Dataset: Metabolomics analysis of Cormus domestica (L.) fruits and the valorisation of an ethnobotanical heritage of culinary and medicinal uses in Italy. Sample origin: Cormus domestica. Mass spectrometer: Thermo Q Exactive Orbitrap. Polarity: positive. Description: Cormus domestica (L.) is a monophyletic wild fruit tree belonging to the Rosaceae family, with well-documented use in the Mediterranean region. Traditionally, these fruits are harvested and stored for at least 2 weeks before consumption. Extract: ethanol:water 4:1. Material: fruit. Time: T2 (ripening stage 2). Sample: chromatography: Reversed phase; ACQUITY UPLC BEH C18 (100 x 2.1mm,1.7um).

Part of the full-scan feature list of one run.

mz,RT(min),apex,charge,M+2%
93.0545,9.93,1.3e6,-,-
233.1296,9.93,1.3e6,-,-
112.3205,9.93,1.1e6,-,-
485.2722,9.93,1.1e6,2,-
509.2873,9.94,4.2e6,-,-
516.3887,9.94,3.3e6,1,-
511.2575,9.94,1.8e6,-,-
502.3730,9.94,1.5e6,-,-
322.2714,9.94,1.3e6,-,-
123.3269,9.94,1.2e6,-,-
553.3133,9.95,5.4e6,1,9
79.0752,9.95,3.6e6,-,-
555.2839,9.95,1.4e6,-,-
255.1426,9.95,5.6e6,2,-
560.4147,9.95,3.1e6,1,-
604.4409,9.95,2.5e6,1,-
599.3103,9.95,1.1e6,-,-
299.1689,9.96,1.1e7,2,-
277.1557,9.96,1.0e7,2,-
597.3393,9.96,7.5e6,1,8
344.3156,9.96,5.1e6,1,-
511.3389,9.96,2.4e6,1,-
291.1801,9.96,1.8e6,-,-
546.3988,9.96,1.2e6,1,-
311.1523,9.96,1.2e6,-,-
525.3552,9.96,1.1e6,-,-
329.2083,9.96,7.0e6,1,-
641.3652,9.96,5.2e6,1,11
324.2530,9.96,1.8e6,-,-
694.4730,9.96,1.6e6,-,-
590.4246,9.96,1.2e6,-,-
335.2064,9.96,1.1e6,-,-
312.1507,9.96,1.0e6,-,-
321.1819,9.97,9.3e6,2,-
685.3921,9.97,4.4e6,1,16
402.3573,9.97,2.6e6,1,-
73.8281,9.97,2.1e6,-,-
107.0490,9.97,1.8e6,-,-
73.8269,9.97,1.6e6,-,-
74.4902,9.97,1.5e6,-,-
730.4207,9.97,1.5e6,-,-
648.4672,9.97,1.4e6,1,-
313.1932,9.97,1.3e6,-,-
355.1785,9.97,1.2e6,-,-
693.3802,9.97,1.2e6,-,-
74.4889,9.97,1.2e6,-,-
399.2040,9.97,1.1e6,-,-
343.1950,9.97,7.9e6,2,-
365.2081,9.97,6.3e6,2,-
387.2212,9.97,4.5e6,2,-
74.3787,9.97,4.2e6,-,-
74.3774,9.97,3.3e6,-,-
79.2706,9.97,2.6e6,-,-
79.2691,9.97,2.3e6,-,-
781.4319,9.97,1.6e6,-,-
737.4061,9.97,1.3e6,-,-
377.1912,9.97,1.0e6,-,-
84.1624,9.98,1.4e6,-,-
867.5665,9.98,1.3e6,-,-
84.1608,9.98,1.3e6,-,-
78.7186,9.98,1.2e6,-,-
425.3774,9.98,1.1e6,-,-
779.5145,9.98,6.6e6,1,15
823.5405,9.98,3.4e6,1,-
729.4184,9.98,3.3e6,-,-
409.2344,9.98,3.1e6,2,-
773.4437,9.98,2.4e6,1,-
431.2476,9.98,1.6e6,2,-
78.7200,9.98,1.5e6,-,-
817.4704,9.98,1.3e6,1,-
453.2606,9.98,1.1e6,-,-
840.5670,9.99,1.1e7,1,14
429.3005,9.99,6.7e6,2,-
451.3137,9.99,6.5e6,2,-
889.5487,9.99,4.7e6,1,20
473.3265,9.99,4.5e6,2,-
884.5932,9.99,4.4e6,1,19
407.2874,9.99,4.1e6,2,-
445.2779,9.99,3.9e6,2,-
423.2650,9.99,3.5e6,2,-
483.3806,9.99,3.3e6,1,-
442.8003,9.99,2.3e6,2,-
464.8134,9.99,2.3e6,2,-
928.6190,9.99,1.5e6,1,-
486.8266,9.99,1.5e6,-,-
360.3621,9.99,7.1e6,1,-
497.8175,9.99,6.7e6,2,-
519.8306,9.99,3.4e6,2,-
467.2912,9.99,3.1e6,2,-
455.3516,9.99,2.2e6,1,-
446.2366,9.99,1.9e6,2,-
293.2085,9.99,1.8e6,-,-
424.2235,9.99,1.8e6,2,-
933.5750,9.99,1.7e6,1,-
489.3040,9.99,1.6e6,2,-
495.8416,9.99,1.5e6,-,-
517.3525,9.99,1.4e6,-,-
465.2411,9.99,1.3e6,-,-
541.8438,9.99,1.3e6,2,-
500.2951,10.00,7.6e6,2,-
